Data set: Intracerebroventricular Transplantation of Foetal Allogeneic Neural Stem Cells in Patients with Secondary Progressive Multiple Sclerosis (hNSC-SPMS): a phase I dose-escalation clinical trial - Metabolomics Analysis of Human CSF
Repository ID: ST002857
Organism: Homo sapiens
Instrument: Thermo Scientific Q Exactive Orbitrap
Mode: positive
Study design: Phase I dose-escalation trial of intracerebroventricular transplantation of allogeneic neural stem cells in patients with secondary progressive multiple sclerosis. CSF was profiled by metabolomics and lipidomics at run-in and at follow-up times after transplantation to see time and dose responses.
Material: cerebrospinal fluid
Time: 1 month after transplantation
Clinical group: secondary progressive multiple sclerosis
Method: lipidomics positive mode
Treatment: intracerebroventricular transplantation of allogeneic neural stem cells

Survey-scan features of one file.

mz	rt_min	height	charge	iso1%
273.045	1.55	1.1e5	-	-
176.985	1.55	1.1e5	-	-
438.612	1.55	9.9e4	-	-
327.056	1.55	8.7e4	-	-
272.048	1.55	7.8e4	-	-
344.088	1.55	7.5e4	-	-
177.101	1.55	7.4e4	-	-
339.093	1.55	7.0e4	-	-
175.040	1.55	6.8e4	-	-
172.133	1.55	6.7e4	-	-
437.272	1.55	6.0e4	-	-
611.167	1.55	5.5e4	-	-
177.125	1.57	2.4e5	-	-
170.034	1.57	2.2e5	-	-
265.019	1.57	2.0e5	-	-
193.050	1.57	2.0e5	-	-
254.014	1.57	1.6e5	-	-
134.639	1.57	1.3e5	-	-
208.040	1.57	1.2e5	-	-
206.043	1.57	1.1e5	-	-
178.475	1.57	9.0e4	-	-
291.056	1.57	7.1e4	-	-
212.988	1.57	6.8e4	-	-
150.731	1.57	5.2e4	-	-
331.105	1.59	2.6e5	-	-
308.025	1.59	2.4e5	-	-
343.089	1.59	2.4e5	-	-
253.016	1.59	2.2e5	-	-
288.079	1.59	1.8e5	-	-
210.011	1.59	1.5e5	-	-
296.937	1.59	1.3e5	-	-
289.076	1.59	1.2e5	-	-
234.007	1.59	1.1e5	-	-
255.108	1.59	1.1e5	-	-
286.009	1.59	1.1e5	-	-
176.019	1.59	1.1e5	-	-
223.154	1.59	1.1e5	-	-
194.070	1.59	1.0e5	-	-
345.102	1.59	9.5e4	-	-
345.067	1.59	9.3e4	-	-
211.990	1.59	8.8e4	-	-
291.038	1.59	8.1e4	-	-
270.975	1.59	7.8e4	-	-
191.055	1.59	7.5e4	-	-
212.970	1.59	7.5e4	-	-
352.320	1.59	7.4e4	-	-
416.088	1.59	4.5e4	-	-
308.116	1.59	4.4e4	-	-
139.123	1.59	3.3e4	-	-
357.300	1.61	2.4e5	1	16
357.050	1.61	2.1e5	1	34
268.089	1.61	9.8e4	-	-
271.065	1.61	9.4e4	-	-
434.063	1.61	7.0e4	-	-
482.136	1.61	6.7e4	-	-
377.196	1.61	6.3e4	-	-
329.035	1.61	5.8e4	-	-
361.007	1.63	2.4e5	-	-
449.079	1.63	2.2e5	-	-
161.066	1.63	2.1e5	-	-
373.294	1.63	1.7e5	-	-
473.081	1.63	1.7e5	-	-
435.054	1.63	1.4e5	-	-
382.044	1.63	1.2e5	-	-
430.066	1.63	1.0e5	-	-
397.293	1.63	9.4e4	-	-
471.060	1.63	9.2e4	-	-
344.976	1.63	9.0e4	-	-
533.139	1.63	8.9e4	-	-
489.058	1.63	8.8e4	-	-
295.175	1.63	8.1e4	-	-
239.076	1.63	7.6e4	-	-
431.348	1.63	7.1e4	-	-
383.045	1.63	5.3e4	-	-
342.998	1.63	5.2e4	-	-
198.204	1.63	4.2e4	-	-
269.211	1.63	4.0e4	-	-
589.327	1.66	2.1e5	-	-
531.274	1.66	1.8e5	-	-
411.250	1.66	1.0e5	-	-
390.321	1.66	9.1e4	-	-
413.266	1.66	4.6e4	-	-
505.177	1.68	5.8e4	-	-
203.076	1.68	4.6e4	-	-
201.063	1.68	3.8e4	-	-
342.071	1.68	3.7e4	-	-
281.247	1.68	3.2e4	-	-
427.303	1.70	8.8e4	-	-
303.078	1.70	5.2e4	-	-
204.090	1.70	4.6e4	-	-
186.995	1.70	4.3e4	-	-
536.219	1.70	3.8e4	-	-
387.310	1.72	1.7e5	-	-
563.090	1.72	1.4e5	-	-
595.136	1.72	1.3e5	-	-
583.154	1.72	1.0e5	-	-
418.222	1.72	3.7e4	-	-
635.129	1.74	2.2e5	1	47
651.102	1.74	9.8e4	-	-
542.103	1.74	7.6e4	-	-
419.242	1.74	6.6e4	-	-
367.070	1.74	5.2e4	-	-
653.101	1.74	5.0e4	-	-
218.070	1.74	5.0e4	-	-
341.305	1.74	4.8e4	-	-
605.321	1.74	4.8e4	-	-
297.278	1.74	4.7e4	-	-
705.211	1.74	4.0e4	-	-
670.218	1.74	3.7e4	-	-
241.086	1.76	8.6e4	-	-
354.336	1.76	5.5e4	-	-
344.985	1.76	5.3e4	-	-
299.258	1.76	5.2e4	-	-
389.015	1.76	4.6e4	-	-
210.120	1.76	4.0e4	-	-
521.118	1.78	1.9e5	-	-
423.214	1.78	5.5e4	-	-
523.116	1.78	5.4e4	-	-
704.211	1.80	9.6e4	-	-
203.088	1.80	3.8e4	-	-
418.125	1.82	1.9e5	-	-
372.304	1.82	1.2e5	-	-
222.970	1.82	1.1e5	-	-
354.284	1.82	1.1e5	-	-
286.989	1.82	4.6e4	-	-
206.027	1.82	3.1e4	-	-
199.001	1.84	7.4e4	-	-
570.458	1.84	5.5e4	-	-
173.128	1.84	4.0e4	-	-
522.355	1.86	7.5e4	-	-
526.431	1.86	7.5e4	-	-
482.404	1.86	6.9e4	-	-
762.178	1.86	4.4e4	-	-
228.232	1.86	4.0e4	-	-
422.134	1.88	1.8e5	-	-
303.253	1.88	1.1e5	-	-
633.152	1.88	9.4e4	-	-
185.086	1.88	5.3e4	-	-
285.242	1.90	2.4e5	-	-
325.235	1.90	2.2e5	-	-
192.980	1.90	1.9e5	-	-
248.988	1.90	1.6e5	-	-
288.079	1.90	1.5e5	-	-
385.243	1.90	1.4e5	-	-
632.152	1.90	1.4e5	-	-
234.007	1.90	8.9e4	-	-
360.064	1.90	8.6e4	-	-
221.084	1.90	7.9e4	-	-
194.047	1.90	7.2e4	-	-
266.069	1.92	2.6e5	-	-
133.013	1.92	2.4e5	-	-
152.024	1.92	2.4e5	-	-
285.027	1.92	2.4e5	-	-
181.071	1.92	2.3e5	-	-
252.035	1.92	2.1e5	-	-
212.081	1.92	2.0e5	-	-
230.998	1.92	2.0e5	-	-
371.298	1.92	1.9e5	-	-
177.125	1.92	1.9e5	-	-
238.078	1.92	1.9e5	-	-
308.026	1.92	1.9e5	-	-
303.055	1.92	1.9e5	-	-
285.044	1.92	1.8e5	-	-
287.097	1.92	1.8e5	-	-
265.089	1.92	1.7e5	-	-
153.003	1.92	1.7e5	-	-
267.998	1.92	1.6e5	-	-
171.031	1.92	1.5e5	-	-
254.014	1.92	1.5e5	-	-
239.076	1.92	1.5e5	-	-
208.040	1.92	1.5e5	-	-
286.009	1.92	1.4e5	-	-
170.034	1.92	1.4e5	-	-
370.896	1.92	1.3e5	-	-
253.017	1.92	1.3e5	-	-
522.204	1.92	1.3e5	-	-
147.062	1.92	1.3e5	-	-
163.061	1.92	1.2e5	-	-
134.639	1.92	1.2e5	-	-
269.978	1.92	1.2e5	-	-
270.069	1.92	1.2e5	-	-
270.975	1.92	1.0e5	-	-
253.996	1.92	1.0e5	-	-
289.076	1.92	9.8e4	-	-
438.611	1.92	9.6e4	-	-
178.475	1.92	9.6e4	-	-
285.125	1.92	9.3e4	-	-
235.118	1.92	9.2e4	-	-
295.175	1.92	9.2e4	-	-
345.068	1.92	9.0e4	-	-
194.030	1.92	8.9e4	-	-
511.186	1.92	8.0e4	-	-
206.043	1.92	7.9e4	-	-
272.047	1.92	7.8e4	-	-
324.976	1.92	6.0e4	-	-
212.970	1.92	5.4e4	-	-
416.215	1.92	4.7e4	-	-
705.192	1.94	2.6e5	1	65
343.089	1.94	2.6e5	-	-
286.099	1.94	2.0e5	-	-
